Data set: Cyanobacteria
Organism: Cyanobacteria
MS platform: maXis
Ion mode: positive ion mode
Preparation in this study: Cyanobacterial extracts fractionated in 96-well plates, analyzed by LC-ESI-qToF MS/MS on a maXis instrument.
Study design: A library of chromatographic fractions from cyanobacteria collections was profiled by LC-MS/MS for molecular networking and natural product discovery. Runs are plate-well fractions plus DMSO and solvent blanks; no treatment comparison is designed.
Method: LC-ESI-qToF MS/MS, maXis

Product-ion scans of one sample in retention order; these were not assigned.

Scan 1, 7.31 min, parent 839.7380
(129.0553 269)
(158.9597 294)
(207.0358 262)
(245.1819 262)
(255.2118 269)
(273.2171 469)
(275.2273 256)
(319.0391 256)
(405.1204 269)
(444.2063 269)
(473.1630 344)
(529.2175 425)
(529.2545 281)
(547.2396 550)
(548.2302 350)
(549.2467 306)
(605.2922 300)
(621.2960 294)
(818.6572 312)
(821.4568 1000)
(822.4570 606)
(837.4888 469)

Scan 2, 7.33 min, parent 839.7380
(135.0801 217)
(178.1771 247)
(265.9615 204)
(273.2207 451)
(274.2212 221)
(290.0377 213)
(332.9424 208)
(367.1320 285)
(437.2386 204)
(447.1925 226)
(529.2172 272)
(547.2322 251)
(548.2341 306)
(549.2407 311)
(591.3529 213)
(687.4792 243)
(751.3888 247)
(803.4194 328)
(821.4634 1000)
(821.5568 226)
(822.4618 774)
(823.4631 430)

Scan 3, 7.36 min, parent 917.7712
(203.2025 619)
(217.1271 634)
(248.1751 619)
(288.9235 873)
(295.1322 845)
(301.2065 648)
(331.0423 662)
(399.2697 704)
(455.2816 648)
(466.8640 648)
(498.9222 634)
(505.7676 662)
(537.2805 732)
(722.4380 718)
(789.4701 1000)
(789.9822 817)
(849.4868 887)
(849.8835 775)
(856.4923 775)
(876.4534 775)
(878.4899 760)
(899.4711 986)

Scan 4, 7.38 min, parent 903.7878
(158.9735 159)
(226.9499 379)
(257.2260 133)
(443.2714 118)
(635.8868 137)
(702.8573 200)
(770.8491 147)
(853.4602 125)
(865.5118 212)
(867.4529 133)
(882.5030 166)
(883.5333 164)
(885.4777 241)
(886.4849 266)
(887.4824 224)
(889.5211 128)
(889.5775 125)
(891.5086 123)
(899.4935 186)
(900.4730 256)
(900.5301 189)
(901.4841 1000)

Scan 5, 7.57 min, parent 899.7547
(135.0801 424)
(171.0314 400)
(256.2203 392)
(287.2354 384)
(288.9274 440)
(291.0756 400)
(343.1416 400)
(440.2604 392)
(442.2917 400)
(509.3322 392)
(563.2871 408)
(595.2595 544)
(623.2789 536)
(625.2349 1000)
(626.2463 600)
(853.4636 408)
(855.4861 464)
(871.4871 488)
(881.4586 488)
(882.4485 496)
(885.1636 552)
(897.4880 728)

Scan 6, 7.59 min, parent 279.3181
(95.0841 946)
(97.0620 608)
(109.1010 1000)
(110.1074 576)
(117.0730 532)
(135.1171 630)
(137.1285 804)
(147.1141 967)
(149.1028 598)
(159.1102 544)
(165.1235 804)
(191.1386 793)
(194.9801 630)
(195.1369 728)
(195.1774 598)
(199.1082 598)
(209.1561 544)
(220.9347 544)
(223.1664 935)
(240.8857 554)
(261.2217 772)
(277.0806 576)

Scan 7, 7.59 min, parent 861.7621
(95.0960 338)
(158.9998 331)
(167.1067 298)
(185.1333 298)
(201.1291 404)
(226.9525 311)
(315.2313 338)
(373.1151 404)
(519.2635 351)
(523.2764 311)
(565.2248 325)
(569.2513 861)
(569.3383 311)
(570.2458 682)
(587.2646 1000)
(587.3262 483)
(588.2695 490)
(620.4185 318)
(772.8272 318)
(822.4868 344)
(859.1213 305)
(859.5027 497)

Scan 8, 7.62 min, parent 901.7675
(119.0817 255)
(167.0426 323)
(246.1363 276)
(253.2164 240)
(349.0497 292)
(349.1761 245)
(593.3731 255)
(625.2351 776)
(627.2457 261)
(628.2745 245)
(702.8774 250)
(861.4783 729)
(865.4774 292)
(871.4805 276)
(874.5020 338)
(880.9574 349)
(883.4708 495)
(885.4995 412)
(885.5493 261)
(892.9542 250)
(897.5471 485)
(899.4710 1000)

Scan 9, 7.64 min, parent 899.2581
(149.1323 341)
(267.0990 421)
(270.9696 365)
(273.2172 341)
(450.2411 349)
(501.2914 349)
(544.2973 373)
(544.9614 349)
(559.2391 349)
(575.2754 373)
(603.2781 357)
(861.4903 770)
(862.4954 341)
(863.4387 476)
(865.0005 452)
(879.8989 421)
(880.4962 1000)
(880.9694 698)
(883.4723 690)
(889.9877 381)
(895.4860 619)
(897.4999 381)

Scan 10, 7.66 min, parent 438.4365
(143.0861 705)
(161.1348 628)
(161.9694 500)
(162.0551 1000)
(163.0601 666)
(185.9278 461)
(189.0938 500)
(199.1451 513)
(212.9264 474)
(253.1248 577)
(284.1687 526)
(338.2283 679)
(363.8842 449)
(375.6953 449)
(401.2176 487)
(405.2451 628)
(427.7226 705)
(427.7884 590)
(430.2488 602)

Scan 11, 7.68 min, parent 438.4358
(141.1291 325)
(162.0522 1000)
(163.0615 675)
(164.0683 421)
(197.0808 413)
(243.9435 444)
(271.1494 325)
(283.1263 341)
(284.1718 349)
(305.1151 373)
(333.1461 333)
(357.1741 373)
(357.2343 318)
(371.2537 325)
(376.7215 365)
(381.1952 413)
(383.1868 429)
(383.7986 349)
(396.2429 413)
(407.2057 373)
(423.2812 349)
(435.2418 429)

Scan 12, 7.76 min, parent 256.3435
(102.0913 774)
(103.0910 1000)
(116.1066 1000)
(130.1202 679)
(172.1709 774)
(189.0967 1000)
(195.9126 906)
(214.2061 811)
(217.1604 755)
(219.2119 736)

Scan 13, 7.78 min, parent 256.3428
(102.0900 412)
(123.1129 462)
(133.0935 500)
(168.9229 825)
(169.0858 650)
(169.9252 437)
(189.8088 587)
(239.1428 1000)
(241.1521 662)

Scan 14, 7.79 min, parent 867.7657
(163.1492 97)
(174.1294 103)
(243.0840 94)
(257.2306 152)
(259.2429 86)
(273.2209 264)
(283.0667 84)
(287.0576 106)
(431.2115 95)
(574.2708 86)
(587.2629 310)
(588.2731 218)
(589.2773 97)
(591.2650 138)
(706.7720 90)
(758.8712 95)
(786.7424 99)
(850.5018 121)
(850.5433 88)
(863.5134 673)
(864.5084 1000)
(865.5138 602)

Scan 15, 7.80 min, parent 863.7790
(255.2092 72)
(273.2203 75)
(295.0237 127)
(313.2887 58)
(314.0252 51)
(355.2305 62)
(414.2512 58)
(569.2485 96)
(570.2693 80)
(587.2591 189)
(588.2661 166)
(589.2812 207)
(590.2714 73)
(615.3208 48)
(731.3303 54)
(786.8428 53)
(844.4901 51)
(845.5107 129)
(846.0751 47)
(846.4906 82)
(859.4882 51)
(861.4932 1000)

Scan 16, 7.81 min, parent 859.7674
(214.1362 123)
(228.1989 116)
(257.2330 136)
(273.2203 125)
(295.0211 204)
(365.2485 99)
(442.3139 103)
(507.2253 154)
(560.2846 95)
(569.2554 347)
(571.2733 205)
(587.2650 1000)
(588.2725 338)
(589.2756 424)
(591.2936 97)
(797.4935 130)
(822.4609 95)
(840.4828 136)
(841.5013 112)
(845.4991 161)
(846.4934 125)
(857.4786 231)

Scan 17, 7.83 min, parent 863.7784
(218.1641 69)
(257.1739 69)
(257.2269 105)
(258.2344 61)
(273.2219 118)
(274.2271 69)
(275.2267 79)
(295.0227 154)
(401.2155 60)
(553.2499 89)
(569.2437 248)
(570.2562 61)
(571.2637 66)
(587.2634 771)
(588.2663 183)
(589.2753 190)
(590.2814 226)
(842.5012 61)
(844.4916 72)
(845.4951 118)
(849.4802 60)
(861.4914 1000)

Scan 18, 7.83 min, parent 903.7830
(225.0983 141)
(260.2527 124)
(322.1869 129)
(425.2530 124)
(513.3420 126)
(609.2769 139)
(629.2456 136)
(651.3398 131)
(675.3840 139)
(683.8857 134)
(857.4964 141)
(860.5291 172)
(865.4627 131)
(867.4907 169)
(868.4882 131)
(875.4978 136)
(883.4855 167)
(884.4704 184)
(885.4900 1000)
(886.4866 396)
(887.5021 146)
(901.4778 462)

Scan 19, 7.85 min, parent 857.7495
(135.1196 255)
(161.1347 209)
(201.1294 204)
(257.2227 345)
(258.2310 285)
(273.2238 404)
(313.0295 221)
(341.2207 221)
(349.0683 204)
(350.3408 226)
(401.2652 204)
(411.1703 238)
(513.2244 281)
(587.2618 1000)
(588.2738 264)
(589.2736 358)
(675.3422 217)
(791.1673 221)
(804.5378 221)
(822.4667 281)
(839.4850 243)
(843.4772 268)

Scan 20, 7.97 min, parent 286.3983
(148.9331 581)
(155.0433 726)
(157.0890 710)
(162.1011 742)
(167.1430 807)
(177.1273 726)
(201.1860 726)
(235.1642 613)
(240.0839 597)
(243.1334 613)
(250.1295 758)
(263.9248 726)
(268.3132 1000)
(284.2938 710)
(284.3286 597)

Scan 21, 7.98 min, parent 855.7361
(163.1058 324)
(189.1950 331)
(191.1459 359)
(201.1239 317)
(235.1360 345)
(257.2227 324)
(258.2280 521)
(273.2180 1000)
(284.0581 310)
(287.0944 317)
(391.2174 380)
(399.2274 324)
(421.2455 324)
(455.2408 317)
(470.2812 331)
(497.1478 352)
(587.2767 458)
(588.2953 310)
(817.8444 317)
(840.5214 359)
(845.4723 310)
(853.4920 317)

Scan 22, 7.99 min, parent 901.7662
(121.1016 325)
(226.9508 633)
(257.1934 319)
(273.2214 296)
(313.2888 296)
(325.1190 308)
(369.2485 384)
(413.2072 349)
(426.2882 331)
(439.2668 420)
(511.2441 313)
(523.2903 331)
(529.1600 290)
(856.5076 331)
(860.4778 491)
(861.4824 396)
(866.4808 361)
(868.4611 290)
(883.4770 1000)
(884.4773 420)
(899.4214 550)
(899.4659 680)

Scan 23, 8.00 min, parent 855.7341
(119.0864 310)
(137.8466 290)
(145.0471 310)
(149.1300 374)
(175.1482 290)
(184.1174 342)
(255.2095 303)
(259.0795 374)
(269.9653 355)
(273.2180 1000)
(293.1783 355)
(335.2713 297)
(335.9785 335)
(437.1278 381)
(490.2077 297)
(519.2200 303)
(548.2135 316)
(565.2355 374)
(569.2548 303)
(587.2632 452)
(791.4544 329)
(819.3314 323)

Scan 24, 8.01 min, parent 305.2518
(149.0222 226)
(173.0626 313)
(228.0279 452)
(230.8730 426)
(265.8944 348)
(280.0554 313)
(288.2390 305)
(291.0700 322)
(303.0690 417)
(303.1375 339)
(303.2353 417)
(305.2502 1000)

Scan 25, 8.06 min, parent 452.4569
(133.0991 567)
(144.0767 701)
(149.1374 464)
(153.0190 1000)
(175.1075 464)
(177.0799 505)
(205.0970 485)
(229.1558 464)
(236.0747 464)
(241.1954 485)
(249.0737 485)
(296.0334 526)
(337.1429 474)
(364.0100 608)
(413.2558 464)
(413.7347 732)
(415.2604 556)
(419.2597 474)
(420.7195 556)
(423.2496 464)
(423.7410 598)
(450.2331 515)

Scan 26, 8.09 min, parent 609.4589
(222.1352 485)
(235.1250 536)
(239.1542 629)
(253.1759 516)
(288.0329 506)
(425.2128 578)
(460.2223 536)
(475.2008 516)
(476.2141 732)
(477.2260 516)
(477.2634 536)
(485.5625 526)
(503.2475 567)
(504.2338 485)
(505.2527 485)
(516.2473 567)
(531.2373 1000)
(531.7724 495)
(550.2574 1000)
(559.2283 567)
(560.2509 763)
(570.8228 506)

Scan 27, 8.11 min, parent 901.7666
(200.0841 118)
(202.1666 106)
(217.0137 108)
(217.2013 104)
(221.1426 113)
(229.0442 106)
(253.1155 115)
(273.2160 281)
(519.2241 115)
(588.2281 108)
(623.2979 120)
(625.2816 106)
(743.0312 113)
(855.4739 157)
(856.4940 104)
(865.4611 724)
(866.4630 366)
(867.4722 288)
(883.4752 1000)
(884.4837 514)
(885.4984 293)
(886.4819 129)

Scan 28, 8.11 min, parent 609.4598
(131.0934 239)
(251.1629 230)
(265.2001 248)
(475.2480 319)
(476.2157 504)
(485.2359 266)
(503.2411 350)
(504.2487 279)
(515.2458 230)
(518.2270 248)
(521.2104 319)
(531.2346 783)
(532.2465 296)
(550.2535 624)
(551.2562 274)
(559.2361 1000)
(560.2418 252)
(563.2577 243)
(577.2422 363)
(582.2642 257)
(591.2671 359)
(592.2665 266)

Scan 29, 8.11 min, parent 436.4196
(107.0846 420)
(127.0875 336)
(133.1013 374)
(135.1152 336)
(162.0523 1000)
(163.0663 420)
(164.0679 336)
(181.0148 343)
(186.0907 366)
(186.1428 405)
(199.0694 382)
(202.0902 336)
(215.0046 359)
(215.1739 405)
(240.1152 343)
(265.0835 443)
(331.1233 374)
(343.7914 420)
(371.2122 397)
(413.2271 366)
(429.2550 374)
(434.2914 443)

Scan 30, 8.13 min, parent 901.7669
(135.0365 129)
(191.1460 155)
(228.9538 132)
(274.2268 215)
(302.0855 144)
(315.0978 167)
(393.1601 164)
(526.3027 135)
(577.2528 152)
(591.2491 135)
(606.2482 161)
(855.4704 190)
(856.4791 250)
(863.5673 138)
(865.4617 744)
(866.4678 586)
(867.4548 256)
(883.4733 1000)
(884.4659 998)
(885.4832 215)
(886.4795 172)
(898.4761 178)

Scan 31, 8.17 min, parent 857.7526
(185.0986 374)
(203.1439 268)
(218.1055 274)
(264.2872 229)
(295.0856 262)
(304.0913 246)
(327.2426 235)
(431.2113 235)
(475.1960 268)
(543.2866 257)
(547.2725 262)
(569.2581 486)
(587.2618 1000)
(588.2702 330)
(616.2938 257)
(661.0704 246)
(710.3839 246)
(728.2501 262)
(776.8061 330)
(810.5211 246)
(844.5029 251)
(855.4638 285)

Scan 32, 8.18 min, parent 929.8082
(105.0618 278)
(145.0971 367)
(218.0318 291)
(226.9499 297)
(285.0414 285)
(287.0471 291)
(311.2490 285)
(411.8688 373)
(412.3091 437)
(413.2712 297)
(426.2690 291)
(427.2823 285)
(536.3511 329)
(611.1125 304)
(655.2816 386)
(882.0006 304)
(888.5350 450)
(889.4966 285)
(903.8387 348)
(926.5208 418)
(927.5031 1000)
(927.5238 544)

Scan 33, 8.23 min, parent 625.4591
(220.9416 286)
(249.1427 269)
(273.2312 423)
(313.2711 286)
(418.1847 280)
(451.2097 478)
(452.2217 335)
(487.2296 286)
(504.2445 363)
(521.2463 467)
(522.2618 593)
(523.2360 660)
(538.2632 1000)
(547.2462 346)
(548.2692 280)
(555.9929 357)
(565.2344 720)
(566.2464 352)
(581.2567 346)
(585.3029 275)
(600.7740 341)
(623.3747 390)

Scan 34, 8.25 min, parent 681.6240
(157.0990 312)
(177.1247 291)
(235.9185 333)
(239.1815 319)
(252.1856 291)
(311.1649 404)
(334.0082 411)
(343.2234 326)
(400.4847 298)
(435.2622 355)
(460.1746 390)
(467.2900 574)
(485.9564 348)
(511.2975 383)
(527.3247 312)
(529.3242 1000)
(564.8903 333)
(593.3301 312)
(603.4084 624)
(622.3859 802)
(664.2406 340)
(679.3579 319)

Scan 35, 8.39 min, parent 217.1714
(215.0189 630)
(215.0860 589)
(215.1239 1000)

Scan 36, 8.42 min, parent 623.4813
(239.1566 421)
(273.2207 421)
(330.1025 500)
(354.8465 461)
(409.1795 365)
(477.2670 389)
(478.2258 421)
(479.2724 381)
(488.2438 365)
(503.2379 556)
(531.2322 754)
(532.2436 461)
(550.2507 961)
(551.2684 381)
(553.2504 373)
(559.2332 985)
(559.2697 1000)
(560.2449 357)
(580.7183 389)
(605.2625 588)
(609.1020 397)
(621.2421 461)

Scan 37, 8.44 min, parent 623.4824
(293.7368 298)
(458.2301 271)
(459.2165 266)
(477.2274 404)
(485.2293 612)
(499.2126 282)
(500.2181 335)
(503.2388 277)
(514.2349 292)
(521.2480 1000)
(523.2316 261)
(531.2388 697)
(542.2286 308)
(549.2586 356)
(550.2578 415)
(551.2648 670)
(552.2627 346)
(553.2650 308)
(559.2302 383)
(561.2695 261)
(577.2447 633)
(621.4298 261)

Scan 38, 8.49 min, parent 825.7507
(257.1963 88)
(259.0235 163)
(265.1170 88)
(273.2227 203)
(293.2290 91)
(301.0902 93)
(349.2210 90)
(352.2542 91)
(438.1929 97)
(480.2377 108)
(513.3736 95)
(515.2408 97)
(515.2853 93)
(516.2448 124)
(517.2714 136)
(533.2521 517)
(534.2566 225)
(551.2724 114)
(699.3732 90)
(807.4836 1000)
(808.4833 383)
(809.4891 293)

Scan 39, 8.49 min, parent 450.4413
(98.0567 243)
(123.1172 387)
(135.1243 272)
(159.1155 243)
(173.1407 306)
(176.0703 1000)
(177.0161 283)
(177.0744 277)
(191.1377 208)
(201.1691 254)
(203.1806 220)
(243.0093 272)
(253.8535 237)
(256.1348 202)
(276.9634 231)
(310.7122 237)
(401.1778 220)
(416.2050 220)
(418.2331 283)
(427.3071 254)
(440.7957 318)
(447.2139 202)

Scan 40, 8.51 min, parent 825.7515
(161.1269 193)
(243.0802 314)
(251.2065 201)
(273.2218 186)
(329.2374 273)
(335.1390 186)
(387.2490 281)
(515.2348 417)
(533.2510 599)
(534.2545 655)
(535.2691 356)
(537.2797 246)
(552.2647 284)
(589.3564 201)
(669.3669 197)
(699.3705 413)
(790.5022 193)
(807.4811 1000)
(807.6171 193)
(808.4751 606)
(809.5060 311)
(811.4936 235)

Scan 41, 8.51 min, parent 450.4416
(107.0946 193)
(123.1170 154)
(134.0231 196)
(135.0686 175)
(145.1089 196)
(161.1269 268)
(163.0750 143)
(176.0683 1000)
(177.0758 493)
(177.1667 175)
(281.9120 175)
(298.1724 154)
(302.7457 143)
(336.8715 196)
(353.1205 139)
(388.2431 139)
(391.2560 139)
(404.0916 157)
(419.2298 179)
(428.2075 139)
(433.9166 196)
(447.3147 246)

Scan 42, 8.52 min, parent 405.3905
(95.0825 79)
(99.9710 84)
(109.0951 62)
(127.0368 61)
(151.0382 62)
(153.0170 1000)
(154.0181 118)
(157.0937 67)
(169.0517 56)
(199.1615 70)
(219.1346 81)
(237.2222 264)
(238.2281 151)
(247.1610 64)
(251.0551 68)
(279.2324 75)
(363.2462 67)
(376.2194 65)
(385.2341 59)
(387.2526 189)
(402.2897 61)
(403.3320 57)

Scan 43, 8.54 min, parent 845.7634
(192.0408 260)
(220.1757 348)
(312.0249 253)
(316.9472 278)
(345.1497 291)
(375.2438 329)
(425.2689 272)
(429.2872 310)
(458.2935 253)
(478.9369 272)
(497.1472 272)
(519.3002 266)
(571.2668 525)
(572.2706 1000)
(573.2607 266)
(583.3391 304)
(654.1909 278)
(669.7997 317)
(783.5347 266)
(826.4352 304)
(829.4652 443)
(832.5039 323)

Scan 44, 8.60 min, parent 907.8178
(96.0883 217)
(173.1327 214)
(269.0414 361)
(273.2199 1000)
(285.0748 300)
(297.0331 221)
(543.2743 677)
(544.2712 409)
(545.2714 249)
(570.2535 281)
(571.2742 342)
(587.2662 945)
(588.2693 531)
(589.2745 300)
(590.2802 339)
(615.3000 240)
(833.4923 364)
(834.5076 233)
(843.4708 332)
(861.4915 336)
(862.4982 240)
(867.4948 323)

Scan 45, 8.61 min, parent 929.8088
(123.1149 581)
(147.1149 571)
(165.1680 642)
(197.9729 500)
(226.9438 1000)
(233.1180 520)
(273.2164 704)
(281.1644 479)
(301.0450 581)
(321.9045 490)
(506.2433 612)
(561.2493 530)
(599.2278 469)
(655.2900 755)
(656.4016 571)
(755.3656 520)
(865.4352 479)
(883.4661 541)
(883.5075 490)
(885.5060 520)
(893.6022 510)
(927.6351 479)

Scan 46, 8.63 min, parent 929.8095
(187.1421 495)
(213.1641 527)
(247.0984 559)
(301.1344 559)
(371.1421 538)
(372.9113 559)
(471.3163 548)
(533.2533 495)
(543.2380 516)
(633.2408 527)
(655.2897 624)
(656.2922 1000)
(771.6382 527)
(843.4641 635)
(863.6001 516)
(870.3316 710)
(886.1994 538)
(891.5621 720)
(902.5249 774)
(910.5757 548)
(916.9968 527)
(918.5098 656)

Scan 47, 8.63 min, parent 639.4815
(129.9881 318)
(341.2606 338)
(369.2777 312)
(396.7812 364)
(407.2278 390)
(451.2147 513)
(464.2329 318)
(465.2280 792)
(466.2296 1000)
(492.2192 565)
(493.2539 526)
(494.2626 896)
(501.2277 325)
(503.2436 520)
(504.2479 636)
(521.2480 480)
(537.2598 318)
(538.2568 974)
(539.2623 480)
(548.2347 357)
(565.2461 429)
(637.8104 318)

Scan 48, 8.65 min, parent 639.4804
(215.1559 343)
(226.9527 424)
(371.1615 372)
(398.1977 291)
(422.2623 500)
(423.2633 343)
(430.9170 326)
(447.2559 320)
(465.2311 1000)
(466.2312 541)
(492.2119 628)
(493.2560 796)
(494.2584 401)
(503.2507 390)
(509.2245 366)
(537.2443 337)
(538.2526 395)
(547.2315 471)
(565.2388 552)
(566.2521 448)
(630.7901 320)
(637.3908 424)

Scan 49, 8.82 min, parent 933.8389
(174.1137 552)
(226.9495 873)
(235.0639 529)
(244.0778 609)
(255.2093 839)
(273.2202 989)
(274.2123 506)
(294.9286 563)
(362.9251 954)
(464.2004 609)
(543.3096 540)
(561.3215 896)
(566.8932 517)
(732.4611 724)
(766.4324 598)
(799.4007 506)
(822.7294 586)
(889.8137 517)
(897.5225 621)
(900.4398 529)
(930.5294 621)
(931.5225 1000)

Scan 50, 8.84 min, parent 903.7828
(121.0771 342)
(121.1012 298)
(217.1635 286)
(226.9543 795)
(287.0578 279)
(425.2538 484)
(428.8805 317)
(442.1511 286)
(449.3176 317)
(452.2621 279)
(567.1397 304)
(585.2782 441)
(586.3005 360)
(629.1892 286)
(836.5079 292)
(859.5031 1000)
(860.5128 621)
(861.4938 286)
(861.5329 509)
(863.4630 304)
(887.5018 317)
(900.4899 360)

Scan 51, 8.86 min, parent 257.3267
(89.0970 477)
(97.0890 477)
(101.0862 602)
(103.1015 875)
(117.9680 545)
(121.1326 682)
(125.1304 477)
(131.1421 670)
(132.1472 511)
(135.1515 1000)
(145.1617 477)
(149.1780 648)
(157.1647 500)
(159.1813 523)
(173.0961 489)
(177.2117 750)
(187.2172 489)
(195.9711 602)
(201.2350 1000)
(217.1428 568)
(219.2711 818)
(255.2483 477)

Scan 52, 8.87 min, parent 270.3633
(129.0521 745)
(140.1433 980)
(187.0545 706)
(197.1485 1000)
(201.1216 647)
(237.1916 961)
(248.1807 686)
(255.2814 726)
(268.2556 902)

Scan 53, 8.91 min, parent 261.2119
(158.0605 455)
(200.8614 564)
(201.0081 386)
(201.0730 347)
(226.1442 446)
(231.8923 426)
(243.0649 416)
(253.0803 515)
(259.0710 257)
(259.1655 396)
(259.2744 1000)

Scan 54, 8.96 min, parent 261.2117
(128.0831 658)
(129.9840 539)
(174.0348 566)
(200.1066 500)
(215.9247 461)
(259.0826 539)
(259.1690 724)
(259.2427 513)
(259.2757 1000)

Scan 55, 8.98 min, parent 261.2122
(125.1014 468)
(217.0903 597)
(235.0762 480)
(258.2829 520)
(259.0786 545)
(259.1152 571)
(259.1421 571)
(259.2822 1000)

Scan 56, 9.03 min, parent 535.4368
(239.2810 141)
(266.0988 205)
(419.4538 160)
(433.4287 339)
(434.4766 334)
(435.4869 635)
(436.4887 306)
(447.4583 525)
(447.9566 139)
(448.4633 263)
(461.4755 205)
(462.5240 132)
(463.4852 153)
(463.5317 141)
(478.4818 141)
(503.5065 134)
(506.5117 167)
(507.5477 1000)
(508.5530 536)
(509.5613 139)
(533.4918 167)
(533.5424 221)

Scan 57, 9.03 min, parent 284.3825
(125.1618 1000)
(133.1522 610)
(171.2228 468)
(215.1641 455)
(282.3352 532)

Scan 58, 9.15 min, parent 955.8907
(185.1314 217)
(217.1548 224)
(226.9494 217)
(257.2222 159)
(273.2213 207)
(275.2405 265)
(313.2707 217)
(355.2207 161)
(425.2668 1000)
(426.2697 350)
(470.3038 217)
(491.3154 186)
(515.7171 161)
(531.4056 159)
(573.3235 164)
(589.2818 272)
(610.3618 166)
(611.4761 154)
(863.4995 186)
(892.5504 159)
(937.5749 212)
(938.5826 186)

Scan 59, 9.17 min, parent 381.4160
(109.1001 1000)
(133.0831 459)
(135.0067 385)
(147.1154 367)
(171.1128 321)
(239.2220 394)
(271.2027 413)
(315.2397 505)
(323.1992 385)
(337.1541 550)
(339.1886 330)
(341.0269 514)
(343.1283 403)
(363.3159 340)
(365.3414 403)
(379.2065 321)
(379.2954 523)

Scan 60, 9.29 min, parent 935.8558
(103.0731 130)
(161.0571 120)
(198.8230 115)
(273.2233 143)
(301.0327 138)
(314.0719 122)
(447.2836 130)
(565.1524 138)
(569.2552 247)
(570.2402 176)
(570.2820 125)
(587.2632 411)
(588.2707 207)
(590.2876 140)
(615.2941 232)
(616.3058 199)
(617.2981 349)
(817.5345 148)
(844.5071 120)
(889.5251 1000)
(890.4568 120)
(890.5317 429)

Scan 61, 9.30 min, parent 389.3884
(149.0239 780)
(154.0198 820)
(164.0430 960)
(174.1351 740)
(192.0446 600)
(205.0576 860)
(217.1962 840)
(224.1598 780)
(246.9341 820)
(330.3355 860)
(386.2367 1000)
(387.2057 960)
(387.2300 980)

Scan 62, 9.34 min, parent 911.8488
(153.0519 718)
(187.1444 718)
(197.0840 486)
(213.0806 459)
(255.2162 613)
(273.2188 1000)
(274.2239 558)
(283.2039 442)
(337.2080 558)
(383.2656 453)
(405.2441 829)
(422.2377 437)
(425.2685 630)
(427.2611 437)
(520.2737 464)
(529.2906 586)
(561.2833 453)
(847.5110 459)
(848.5152 564)
(893.5519 575)
(909.5322 608)
(909.5513 763)

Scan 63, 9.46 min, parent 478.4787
(193.0051 703)
(204.1009 1000)
(205.1086 666)
(206.1023 518)
(207.1340 888)
(207.9883 759)
(236.9471 852)
(273.9458 740)
(276.9343 759)
(284.2870 815)
(288.1108 666)
(393.2084 666)
(411.2807 778)
(440.2707 666)
(441.2649 666)
(441.3109 722)
(459.2986 870)
(461.3203 852)
(475.2853 629)
(475.3531 778)
(476.2711 759)
(476.3409 778)
